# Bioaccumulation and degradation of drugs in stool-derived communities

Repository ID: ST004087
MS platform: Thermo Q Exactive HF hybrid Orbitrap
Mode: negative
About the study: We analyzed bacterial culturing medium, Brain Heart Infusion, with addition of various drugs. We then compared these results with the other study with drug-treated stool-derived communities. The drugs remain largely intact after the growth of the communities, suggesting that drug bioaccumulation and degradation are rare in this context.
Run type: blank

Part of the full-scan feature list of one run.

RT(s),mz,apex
50,317.0230,5.7e4
50,147.0655,5.4e4
50,215.0925,5.1e4
50,347.0336,5.1e4
50,415.0214,4.6e4
50,132.0139,8.7e4
50,524.9255,8.4e4
50,289.1069,7.0e4
50,263.8524,3.5e4
51,227.9729,7.3e4
51,252.9804,7.1e4
51,148.9181,4.8e4
51,231.0289,4.8e4
51,225.0612,4.5e4
51,109.0286,4.3e4
51,153.0149,7.0e4
51,152.0184,5.3e4
51,218.0134,3.3e4
52,73.0286,2.2e5
52,133.0113,1.9e5
52,75.0078,1.9e5
52,244.9753,1.8e5
52,107.0120,1.2e5
52,61.0093,1.0e5
52,132.0150,1.0e5
52,88.0079,9.4e4
52,151.0193,8.5e4
52,312.9649,8.2e4
52,202.9977,7.0e4
52,190.8791,5.5e4
52,262.9496,5.0e4
52,307.8560,4.4e4
52,338.8593,4.2e4
52,429.0367,3.9e4
52,185.0063,3.8e4
52,308.8639,2.8e4
52,124.9542,2.5e4
52,178.0178,1.4e5
52,150.0227,6.9e4
52,213.0385,6.2e4
